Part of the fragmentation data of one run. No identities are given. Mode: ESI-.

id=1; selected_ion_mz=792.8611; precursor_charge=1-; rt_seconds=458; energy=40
# m/z	Abundance
710.512	28.52
336.724	13.56
300.998	100.00
118.145	14.00
END

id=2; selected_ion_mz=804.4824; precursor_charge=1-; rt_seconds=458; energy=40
# m/z	Abundance
797.127	11.07
744.562	21.70
400.173	11.74
338.834	11.89
301.003	20.89
281.249	100.00
279.236	16.46
255.233	48.66
216.248	94.14
84.092	8.50
78.958	13.65
66.087	9.26
END

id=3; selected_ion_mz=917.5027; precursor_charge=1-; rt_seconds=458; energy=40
# m/z	Abundance
710.859	26.15
301.001	100.00
147.513	14.62
126.424	11.99
120.642	13.61
112.060	12.30
109.564	11.93
105.718	12.52
END

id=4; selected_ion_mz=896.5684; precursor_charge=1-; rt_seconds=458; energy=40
# m/z	Abundance
333.375	40.75
300.978	100.00
253.827	35.94
128.998	37.84
112.986	55.91
END

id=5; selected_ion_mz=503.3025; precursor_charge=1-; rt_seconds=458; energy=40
# m/z	Abundance
503.301	82.52
435.337	23.77
399.263	29.37
301.002	29.13
213.893	19.45
213.856	39.58
213.819	100.00
213.782	21.89
167.176	15.26
END

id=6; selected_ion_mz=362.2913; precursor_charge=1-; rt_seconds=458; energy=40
# m/z	Abundance
316.202	25.73
300.996	100.00
294.215	86.52
276.208	25.83
226.969	37.43
158.978	96.88
157.093	10.22
130.984	38.35
52.020	12.72
END

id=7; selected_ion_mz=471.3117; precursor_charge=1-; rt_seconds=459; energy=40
# m/z	Abundance
471.312	100.00
427.321	45.53
402.978	8.02
355.003	7.71
314.985	7.65
301.001	16.35
300.966	9.74
112.985	8.94
109.065	18.44
100.095	8.17
END

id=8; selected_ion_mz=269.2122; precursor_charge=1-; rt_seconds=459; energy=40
# m/z	Abundance
269.212	100.00
248.997	1.68
240.993	0.72
228.992	1.82
225.222	1.34
215.153	3.14
209.192	0.54
132.980	0.56
END

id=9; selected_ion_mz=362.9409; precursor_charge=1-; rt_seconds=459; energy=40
# m/z	Abundance
342.989	6.85
322.999	13.77
301.001	8.55
295.227	19.13
294.220	14.69
226.966	47.78
215.956	14.67
215.930	18.65
158.978	100.00
130.983	46.17
116.996	5.00
114.988	21.17
102.988	4.52
86.993	5.87
END

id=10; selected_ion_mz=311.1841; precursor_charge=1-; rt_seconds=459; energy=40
# m/z	Abundance
243.196	6.18
242.943	8.25
174.955	100.00
146.960	51.56
118.965	6.65
END

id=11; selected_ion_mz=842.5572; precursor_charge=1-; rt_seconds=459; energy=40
# m/z	Abundance
710.371	31.74
597.272	12.61
300.986	100.00
172.865	10.47
97.112	11.74
73.063	10.35
END

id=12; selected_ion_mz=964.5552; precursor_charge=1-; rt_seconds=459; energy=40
# m/z	Abundance
431.861	38.06
429.074	39.43
365.968	39.75
301.010	100.00
281.048	33.50
173.025	36.50
159.087	33.57
112.985	53.08
73.080	35.67
END

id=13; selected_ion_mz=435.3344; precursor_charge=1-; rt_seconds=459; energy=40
# m/z	Abundance
435.335	100.00
414.993	17.94
393.312	16.05
301.011	20.97
300.972	22.50
290.988	12.27
216.990	13.61
196.993	11.71
173.104	24.18
131.081	74.51
125.067	9.84
62.931	9.83
END

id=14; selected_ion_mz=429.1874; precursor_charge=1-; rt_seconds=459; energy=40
# m/z	Abundance
408.997	25.05
361.204	62.16
301.016	39.09
300.973	69.97
293.217	32.45
207.908	18.36
157.013	82.96
154.997	19.34
112.985	100.00
89.023	95.36
87.976	20.97
57.041	18.16
END

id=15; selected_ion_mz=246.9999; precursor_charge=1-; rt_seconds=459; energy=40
# m/z	Abundance
247.000	100.00
226.992	39.60
224.032	6.88
207.008	8.58
206.986	30.22
199.001	22.28
180.991	9.31
178.992	45.39
178.961	9.50
178.948	49.32
150.953	34.64
140.996	12.44
130.993	7.42
110.975	62.16
END

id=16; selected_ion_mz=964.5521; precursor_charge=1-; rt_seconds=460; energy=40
# m/z	Abundance
476.915	22.02
300.978	100.00
300.060	22.08
101.008	21.01
END

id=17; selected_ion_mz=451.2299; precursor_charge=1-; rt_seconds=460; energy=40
# m/z	Abundance
390.989	16.35
383.246	34.28
315.258	27.03
301.009	78.81
300.965	42.36
246.939	22.63
178.965	37.96
178.950	39.70
161.097	13.43
152.996	18.63
150.954	24.93
112.986	34.74
110.975	100.00
78.958	16.80
END

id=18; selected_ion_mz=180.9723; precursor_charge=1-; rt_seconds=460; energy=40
# m/z	Abundance
149.009	6.05
112.984	100.00
END

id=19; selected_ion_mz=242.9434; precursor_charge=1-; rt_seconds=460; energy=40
# m/z	Abundance
174.955	100.00
146.960	68.02
118.965	14.12
END

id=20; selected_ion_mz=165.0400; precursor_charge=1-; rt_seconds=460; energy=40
# m/z	Abundance
165.040	30.15
149.009	100.00
136.931	8.09
74.990	6.63
END

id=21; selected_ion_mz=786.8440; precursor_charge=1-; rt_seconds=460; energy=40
# m/z	Abundance
710.243	51.81
493.434	19.23
474.472	18.98
301.006	100.00
174.957	22.03
END

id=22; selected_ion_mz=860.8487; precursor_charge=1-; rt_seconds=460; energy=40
# m/z	Abundance
648.658	6.64
595.468	6.63
474.457	7.79
300.976	23.02
268.785	6.73
262.262	6.37
213.927	100.00
175.191	5.70
104.104	6.05
END

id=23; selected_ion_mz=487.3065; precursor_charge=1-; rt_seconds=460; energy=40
# m/z	Abundance
487.303	100.00
467.008	10.29
443.323	39.11
425.311	12.82
387.004	9.50
301.006	21.41
280.175	9.38
220.978	13.77
216.029	46.56
216.002	56.01
215.169	9.19
83.050	10.33
59.017	7.76
END

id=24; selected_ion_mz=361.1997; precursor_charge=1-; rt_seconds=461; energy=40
# m/z	Abundance
361.199	62.94
340.991	20.68
320.999	12.71
315.195	33.37
300.997	30.42
293.217	100.00
293.181	23.63
275.206	27.64
215.958	22.58
215.932	40.48
157.011	62.16
112.986	16.67
96.959	11.24
89.023	66.94
END

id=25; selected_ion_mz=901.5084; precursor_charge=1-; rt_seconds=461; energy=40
# m/z	Abundance
710.032	34.03
709.908	26.73
301.007	100.00
300.963	44.43
87.001	20.06
82.103	16.64
76.956	16.06
END

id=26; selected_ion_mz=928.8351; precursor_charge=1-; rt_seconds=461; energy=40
# m/z	Abundance
743.465	29.61
664.581	28.47
512.387	33.47
342.164	30.69
300.988	65.33
218.149	94.53
218.122	100.00
END

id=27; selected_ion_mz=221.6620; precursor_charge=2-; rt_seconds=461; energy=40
# m/z	Abundance
391.975	14.02
301.023	25.54
300.981	84.12
259.511	13.54
206.022	14.25
205.125	15.88
204.118	17.40
200.999	33.80
192.991	21.98
191.001	16.01
154.992	100.00
152.996	14.43
115.818	13.01
62.494	31.48
END

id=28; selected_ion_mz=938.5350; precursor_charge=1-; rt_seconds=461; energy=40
# m/z	Abundance
835.253	16.05
710.480	36.60
563.372	14.62
549.949	14.49
543.562	14.87
300.977	100.00
217.881	17.87
66.006	12.94
END

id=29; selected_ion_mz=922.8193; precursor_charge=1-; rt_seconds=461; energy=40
# m/z	Abundance
300.996	100.00
300.927	28.20
299.810	21.79
163.852	20.43
END

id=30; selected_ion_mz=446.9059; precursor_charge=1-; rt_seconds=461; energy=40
# m/z	Abundance
310.930	6.96
300.982	6.45
242.943	43.65
174.955	100.00
146.960	41.77
END

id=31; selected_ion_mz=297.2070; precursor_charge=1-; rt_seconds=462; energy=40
# m/z	Abundance
297.210	100.00
279.199	16.50
276.987	22.27
256.983	26.83
235.206	43.63
228.991	18.25
228.966	8.79
197.028	9.43
183.012	22.08
160.975	27.64
149.010	16.53
132.981	11.68
102.956	8.53
92.927	11.50
END

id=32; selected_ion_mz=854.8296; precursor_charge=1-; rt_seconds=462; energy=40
# m/z	Abundance
633.429	52.25
506.436	51.61
301.008	100.00
300.970	76.90
249.797	48.05
240.984	58.06
END

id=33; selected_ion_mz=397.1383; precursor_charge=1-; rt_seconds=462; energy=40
# m/z	Abundance
397.139	100.00
381.113	4.75
376.996	5.55
356.990	5.68
336.999	4.06
300.989	24.19
290.989	4.10
288.994	3.54
192.931	5.26
167.087	28.39
146.924	7.31
122.863	3.26
96.960	4.61
90.933	5.74
END

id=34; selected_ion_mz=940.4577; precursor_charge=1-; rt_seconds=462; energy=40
# m/z	Abundance
498.671	22.28
493.228	22.31
384.000	25.61
301.002	100.00
300.936	27.27
130.910	25.46
88.920	25.20
86.994	24.12
END

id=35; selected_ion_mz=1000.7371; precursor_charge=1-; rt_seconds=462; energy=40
# m/z	Abundance
1000.739	63.28
966.997	9.00
300.997	40.31
279.233	100.00
213.805	72.80
213.779	65.38
87.082	8.10
78.958	16.03
END

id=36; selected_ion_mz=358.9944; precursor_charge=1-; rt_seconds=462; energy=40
# m/z	Abundance
342.964	14.82
338.995	27.34
318.986	13.43
300.982	23.71
291.199	12.30
290.990	15.39
288.995	11.28
272.336	9.93
241.138	8.56
222.963	12.56
215.801	100.00
159.077	10.13
156.168	8.90
112.985	32.74
END

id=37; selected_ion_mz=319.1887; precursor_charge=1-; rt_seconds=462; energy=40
# m/z	Abundance
319.190	100.00
305.177	4.09
300.993	6.47
298.998	10.21
278.991	15.70
271.172	4.03
254.991	3.98
251.205	7.92
215.804	9.72
215.769	6.70
202.995	3.97
170.988	3.92
114.989	28.15
112.984	44.02
END

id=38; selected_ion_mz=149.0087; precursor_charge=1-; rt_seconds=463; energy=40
# m/z	Abundance
149.009	100.00
93.001	3.38
74.989	10.21
59.985	1.60
END

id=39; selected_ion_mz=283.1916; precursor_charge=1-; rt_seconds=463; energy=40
# m/z	Abundance
283.196	100.00
262.998	13.28
242.990	11.74
239.201	43.85
235.001	6.46
222.982	5.98
216.992	16.86
215.168	12.77
214.995	7.74
202.993	4.80
194.988	7.44
169.161	4.93
116.995	5.51
98.001	4.61
END

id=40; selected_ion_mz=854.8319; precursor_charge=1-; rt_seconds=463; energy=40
# m/z	Abundance
300.985	43.16
215.527	54.59
215.500	100.00
108.220	12.27
80.893	11.76
78.356	11.60
62.399	22.62
END

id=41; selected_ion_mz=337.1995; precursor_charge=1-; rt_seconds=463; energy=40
# m/z	Abundance
316.992	10.14
300.989	32.57
291.199	19.23
291.165	5.51
288.993	5.91
276.992	8.98
269.213	100.00
238.193	5.03
233.025	5.68
232.987	5.44
200.968	6.51
154.994	5.93
132.980	13.23
117.995	5.39
END

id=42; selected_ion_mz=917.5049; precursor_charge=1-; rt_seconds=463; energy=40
# m/z	Abundance
749.869	26.86
529.120	27.32
450.825	23.72
300.997	100.00
300.932	25.59
257.285	25.20
249.216	25.12
110.930	21.91
END

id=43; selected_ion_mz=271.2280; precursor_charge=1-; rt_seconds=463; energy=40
# m/z	Abundance
271.228	100.00
269.214	1.08
256.783	0.52
253.217	2.31
250.995	0.78
230.988	0.59
225.226	1.37
223.002	0.70
218.155	2.77
204.990	1.01
202.994	0.91
END

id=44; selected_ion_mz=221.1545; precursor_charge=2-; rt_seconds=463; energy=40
# m/z	Abundance
301.001	13.29
300.960	2.62
221.154	100.00
206.023	2.97
200.999	6.88
192.992	4.11
180.993	2.84
154.992	20.25
153.016	1.88
152.997	1.86
125.429	1.90
62.549	3.96
62.545	2.85
59.013	2.18
END

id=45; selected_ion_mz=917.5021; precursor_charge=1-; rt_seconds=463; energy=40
# m/z	Abundance
300.993	52.34
282.355	16.32
215.029	58.54
215.002	100.00
159.119	12.05
END

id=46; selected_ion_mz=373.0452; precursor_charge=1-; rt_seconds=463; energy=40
# m/z	Abundance
358.996	12.23
357.014	95.85
312.993	15.69
305.178	28.98
304.913	69.14
300.973	18.33
269.004	12.29
228.991	17.00
225.007	42.60
208.977	36.21
174.955	100.00
146.960	68.55
91.021	41.99
74.990	12.92
END

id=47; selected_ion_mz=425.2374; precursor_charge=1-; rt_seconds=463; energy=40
# m/z	Abundance
425.237	100.00
404.999	3.18
364.990	4.24
305.045	3.59
300.987	10.58
288.940	9.33
216.167	34.59
174.956	6.36
146.961	4.31
96.959	21.98
83.871	3.18
END

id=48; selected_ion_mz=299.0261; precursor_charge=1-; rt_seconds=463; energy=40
# m/z	Abundance
282.995	100.00
278.991	35.36
266.964	33.94
259.002	20.50
238.995	14.06
228.991	9.11
208.978	10.91
190.993	9.05
166.994	9.36
150.988	42.23
149.010	8.46
94.924	9.43
80.054	8.00
79.957	11.09
END

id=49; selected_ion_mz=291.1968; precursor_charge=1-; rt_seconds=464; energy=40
# m/z	Abundance
291.196	100.00
271.004	20.56
250.997	22.47
216.276	8.50
204.991	12.26
202.995	11.59
187.001	20.04
174.957	12.57
166.993	13.46
154.975	16.16
146.961	9.55
116.996	10.14
112.985	56.15
86.986	17.88
END

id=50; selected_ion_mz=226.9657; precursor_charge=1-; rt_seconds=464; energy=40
# m/z	Abundance
214.757	24.33
210.975	6.25
206.989	9.45
181.073	4.44
178.992	8.97
163.000	8.71
158.978	100.00
142.993	7.16
140.996	6.51
130.982	71.92
114.988	17.05
102.987	11.24
86.993	8.63
END

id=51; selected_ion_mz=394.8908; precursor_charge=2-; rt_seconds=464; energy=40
# m/z	Abundance
710.297	13.99
375.002	9.32
354.985	7.78
301.003	41.46
300.961	9.89
265.149	8.09
258.918	18.42
219.305	7.84
190.928	98.05
174.957	8.00
146.938	100.00
112.985	11.30
102.948	57.13
62.506	16.28
END

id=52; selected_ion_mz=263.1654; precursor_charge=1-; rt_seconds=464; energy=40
# m/z	Abundance
263.165	69.34
243.012	6.05
242.991	14.79
223.002	13.04
222.981	5.73
219.175	100.00
214.995	6.15
202.994	8.89
194.988	7.34
166.993	4.20
156.992	4.80
128.996	4.06
78.958	4.52
END

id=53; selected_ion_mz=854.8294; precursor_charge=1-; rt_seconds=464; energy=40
# m/z	Abundance
553.451	10.88
301.006	27.49
264.474	10.06
214.507	100.00
214.480	57.08
128.209	10.54
127.084	10.60
122.694	11.24
88.711	11.70
84.850	11.63
79.516	10.36
63.671	9.07
62.417	24.95
END

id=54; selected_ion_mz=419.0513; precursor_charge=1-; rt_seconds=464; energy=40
# m/z	Abundance
399.009	26.12
378.992	20.07
351.001	16.65
301.005	100.00
300.963	28.15
241.769	15.45
159.062	15.66
END

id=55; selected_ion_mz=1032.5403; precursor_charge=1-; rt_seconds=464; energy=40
# m/z	Abundance
819.384	24.83
301.004	100.00
300.941	40.53
217.744	27.66
138.816	23.17
128.059	21.81
71.977	23.34
END

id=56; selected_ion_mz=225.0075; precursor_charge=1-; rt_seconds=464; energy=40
# m/z	Abundance
225.007	100.00
208.976	81.10
204.989	18.90
179.057	4.84
176.998	6.08
157.011	11.46
156.990	3.88
150.989	5.49
89.023	24.56
74.990	6.43
END

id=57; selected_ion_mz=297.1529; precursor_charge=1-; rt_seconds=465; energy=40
# m/z	Abundance
297.157	100.00
279.200	10.40
276.989	20.03
264.988	5.81
256.988	14.94
248.997	8.03
235.206	17.20
228.992	11.87
197.030	6.06
183.012	22.18
160.977	14.15
149.010	7.62
132.981	7.39
102.957	4.45
END

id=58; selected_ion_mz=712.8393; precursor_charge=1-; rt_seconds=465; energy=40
# m/z	Abundance
710.654	17.90
710.529	15.10
300.989	100.00
154.928	10.66
117.034	9.53
END

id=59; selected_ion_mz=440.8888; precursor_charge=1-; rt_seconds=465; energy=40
# m/z	Abundance
305.175	9.16
304.914	91.70
300.997	49.39
289.867	8.78
244.897	7.68
236.953	13.00
174.955	100.00
146.960	77.49
END

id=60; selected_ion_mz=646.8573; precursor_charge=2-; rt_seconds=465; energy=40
# m/z	Abundance
544.372	7.30
419.756	6.88
383.238	6.93
301.009	19.35
300.967	12.13
292.982	6.50
213.796	100.00
163.661	5.47
133.418	5.60
113.995	6.35
112.563	5.58
END

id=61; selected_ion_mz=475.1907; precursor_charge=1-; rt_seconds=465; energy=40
# m/z	Abundance
454.993	22.76
413.349	58.66
359.337	20.92
357.321	32.94
339.220	59.63
308.919	17.91
300.988	28.87
271.229	77.49
218.148	44.70
218.122	63.84
112.984	100.00
65.971	17.01
52.009	18.09
END

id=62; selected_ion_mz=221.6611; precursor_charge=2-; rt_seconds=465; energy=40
# m/z	Abundance
300.998	37.91
213.621	54.36
213.595	100.00
206.023	12.09
200.999	16.39
192.992	17.69
180.993	13.64
173.003	12.14
154.992	74.34
104.995	10.17
77.837	8.00
62.448	22.40
55.294	7.20
53.206	9.69
END

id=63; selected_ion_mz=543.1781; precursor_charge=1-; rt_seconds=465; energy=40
# m/z	Abundance
475.345	35.67
339.216	39.70
301.006	37.77
271.230	34.86
166.209	19.20
112.985	100.00
109.066	20.51
99.949	17.77
END

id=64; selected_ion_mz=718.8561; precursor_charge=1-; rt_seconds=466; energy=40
# m/z	Abundance
486.361	11.16
300.999	30.30
293.890	12.10
285.813	10.80
215.896	12.73
215.885	18.13
215.859	100.00
END

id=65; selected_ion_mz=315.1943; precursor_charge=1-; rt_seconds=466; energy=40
# m/z	Abundance
315.199	100.00
301.008	3.81
300.971	3.90
297.246	4.86
294.981	3.25
274.996	3.36
272.142	4.64
266.990	6.35
247.208	4.01
178.965	7.26
178.950	12.31
150.955	7.12
121.066	4.20
110.975	33.54
END

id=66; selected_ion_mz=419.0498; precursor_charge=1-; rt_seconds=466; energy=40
# m/z	Abundance
399.003	22.27
378.997	14.81
330.982	13.39
300.994	100.00
138.966	12.78
108.022	15.30
END

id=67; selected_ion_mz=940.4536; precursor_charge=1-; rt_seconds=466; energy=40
# m/z	Abundance
764.424	13.46
727.403	12.61
709.883	26.86
403.716	12.82
400.262	11.58
300.987	100.00
149.838	12.46
END

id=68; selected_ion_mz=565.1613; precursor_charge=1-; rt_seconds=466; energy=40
# m/z	Abundance
510.214	11.33
477.655	11.08
361.203	19.27
352.418	11.83
315.199	14.81
300.984	29.71
293.960	12.34
293.214	16.41
216.023	63.28
215.996	41.19
157.012	26.71
112.985	100.00
89.024	30.52
END

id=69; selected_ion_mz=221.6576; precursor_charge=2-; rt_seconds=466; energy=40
# m/z	Abundance
301.002	86.68
206.023	26.01
200.998	32.90
191.001	16.67
169.345	14.75
168.428	14.14
154.991	100.00
118.004	13.11
105.303	13.03
104.995	24.16
84.261	13.31
63.795	12.77
62.474	28.38
54.699	13.60
END

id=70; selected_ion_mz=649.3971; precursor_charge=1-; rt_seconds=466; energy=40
# m/z	Abundance
601.156	26.42
408.944	24.48
331.183	22.72
301.003	100.00
156.859	21.35
124.903	19.98
119.108	23.56
END

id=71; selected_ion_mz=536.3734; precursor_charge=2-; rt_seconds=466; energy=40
# m/z	Abundance
1065.546	8.70
898.841	10.22
711.143	9.89
711.022	15.31
536.373	82.08
405.342	7.52
339.327	100.00
301.000	63.38
207.893	7.97
196.041	13.45
168.599	7.61
112.986	21.77
87.484	7.34
78.958	10.74
END

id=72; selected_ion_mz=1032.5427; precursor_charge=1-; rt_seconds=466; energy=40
# m/z	Abundance
967.316	27.76
772.511	28.15
711.040	42.41
414.819	30.37
373.897	27.42
301.008	100.00
300.959	52.10
187.052	27.27
86.093	27.39
END

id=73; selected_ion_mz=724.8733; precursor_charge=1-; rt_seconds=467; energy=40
# m/z	Abundance
618.164	48.49
517.024	52.05
301.013	61.57
300.977	100.00
85.988	43.24
END

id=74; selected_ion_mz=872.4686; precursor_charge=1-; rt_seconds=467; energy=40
# m/z	Abundance
669.041	32.69
666.564	37.52
562.223	34.81
541.312	32.13
301.004	100.00
278.006	28.32
217.975	29.76
194.083	28.52
END

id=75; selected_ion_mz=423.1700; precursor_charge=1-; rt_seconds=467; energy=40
# m/z	Abundance
423.172	12.28
383.000	6.12
377.165	100.00
362.994	5.00
349.174	11.76
301.009	24.22
300.967	13.75
278.993	5.47
218.986	14.77
180.095	5.28
146.960	4.98
130.890	5.33
129.847	6.12
END

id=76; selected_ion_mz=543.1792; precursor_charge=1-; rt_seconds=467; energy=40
# m/z	Abundance
475.343	10.27
339.219	23.68
300.994	32.25
271.232	28.98
215.169	100.00
112.985	57.76
100.005	8.83
89.120	8.90
56.924	8.71
END

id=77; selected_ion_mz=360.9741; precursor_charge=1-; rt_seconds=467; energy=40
# m/z	Abundance
315.194	89.31
300.990	6.26
293.212	100.00
293.179	5.27
215.135	12.41
157.011	11.72
113.096	14.73
89.023	12.76
END

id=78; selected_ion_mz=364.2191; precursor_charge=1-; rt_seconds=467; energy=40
# m/z	Abundance
364.217	56.59
300.985	93.55
296.231	100.00
278.224	34.96
227.969	28.74
159.979	56.45
158.980	11.98
131.984	19.65
131.079	10.46
130.983	11.65
102.023	11.18
END

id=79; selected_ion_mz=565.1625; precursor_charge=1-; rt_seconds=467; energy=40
# m/z	Abundance
361.208	10.78
315.194	8.14
300.994	26.66
293.215	12.78
215.867	76.03
180.974	12.78
157.012	14.89
144.837	7.15
112.985	100.00
89.024	16.97
83.040	6.96
END

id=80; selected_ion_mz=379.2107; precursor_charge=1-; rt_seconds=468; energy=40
# m/z	Abundance
242.944	24.95
174.955	100.00
146.960	46.48
118.965	4.66
END

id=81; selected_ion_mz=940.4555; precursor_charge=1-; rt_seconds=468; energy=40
# m/z	Abundance
804.601	16.35
664.495	17.76
394.036	16.38
361.041	15.88
300.994	32.64
218.137	100.00
112.985	17.43
94.061	15.33
END

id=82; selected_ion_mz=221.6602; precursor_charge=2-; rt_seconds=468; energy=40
# m/z	Abundance
391.292	12.47
300.997	24.50
216.859	41.51
216.832	63.15
200.999	35.15
180.992	17.38
154.992	100.00
152.996	15.75
117.624	14.58
105.432	14.16
88.698	11.77
62.009	14.11
59.013	16.05
51.685	12.18
END

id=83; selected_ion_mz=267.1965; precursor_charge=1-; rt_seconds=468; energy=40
# m/z	Abundance
267.196	100.00
247.003	35.16
226.997	36.32
218.989	19.16
216.991	30.33
216.841	38.62
206.990	31.30
199.001	22.02
178.994	39.02
169.160	47.87
140.996	15.55
116.996	14.82
98.956	36.18
59.013	16.94
END

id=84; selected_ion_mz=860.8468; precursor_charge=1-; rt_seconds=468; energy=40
# m/z	Abundance
775.537	10.66
528.832	10.17
456.416	10.33
418.669	9.60
315.696	11.26
301.007	24.39
300.973	13.35
216.271	100.00
END

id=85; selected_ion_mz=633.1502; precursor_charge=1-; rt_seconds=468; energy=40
# m/z	Abundance
470.994	29.98
318.788	26.90
300.985	100.00
67.051	27.08
62.918	24.78
END

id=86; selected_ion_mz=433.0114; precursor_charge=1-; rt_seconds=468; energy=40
# m/z	Abundance
433.005	55.13
413.001	21.57
372.997	21.52
352.991	22.55
300.981	30.52
216.248	100.00
216.222	63.13
160.977	30.49
152.996	36.25
78.959	25.49
61.009	17.22
END

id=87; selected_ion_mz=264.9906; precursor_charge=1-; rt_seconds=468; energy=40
# m/z	Abundance
264.994	25.83
244.987	9.09
216.989	12.32
215.765	17.20
178.994	4.93
112.984	7.66
96.959	100.00
END

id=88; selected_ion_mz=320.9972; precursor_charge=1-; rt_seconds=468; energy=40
# m/z	Abundance
320.997	83.54
317.868	21.44
300.991	100.00
273.000	22.56
261.000	31.76
254.989	33.35
252.991	45.51
240.992	33.94
215.750	39.48
207.176	19.18
174.958	59.62
146.961	44.70
53.931	17.70
END

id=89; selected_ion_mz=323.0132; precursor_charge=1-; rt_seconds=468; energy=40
# m/z	Abundance
302.988	62.99
301.011	49.97
283.006	71.38
266.989	77.63
262.998	99.28
255.199	45.13
254.927	61.38
242.993	50.99
216.990	49.28
215.751	100.00
214.994	51.58
61.038	39.74
END

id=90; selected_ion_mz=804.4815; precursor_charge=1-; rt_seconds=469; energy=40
# m/z	Abundance
744.574	11.09
736.491	8.53
710.397	16.31
380.088	8.73
301.012	30.05
300.969	23.27
281.249	100.00
279.238	15.91
277.221	12.10
255.237	32.25
193.121	8.48
152.997	9.19
112.092	7.83
78.959	12.16
END

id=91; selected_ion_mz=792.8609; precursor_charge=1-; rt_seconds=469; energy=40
# m/z	Abundance
301.006	19.58
300.966	20.64
214.993	100.00
214.967	20.80
181.777	9.13
176.796	7.83
151.908	9.52
138.096	8.05
112.050	8.77
63.983	8.54
END

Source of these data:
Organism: Triticum aestivum
MS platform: Thermo Q Exactive HF-X Orbitrap
Study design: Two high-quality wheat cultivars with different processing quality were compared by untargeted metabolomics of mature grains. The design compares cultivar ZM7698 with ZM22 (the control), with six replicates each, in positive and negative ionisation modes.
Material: grain
Strain: Zhengmai 7698
Extract: 80% methanol
Method: negative polarity, C18
Sample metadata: sample source: wheat grains
Dataset: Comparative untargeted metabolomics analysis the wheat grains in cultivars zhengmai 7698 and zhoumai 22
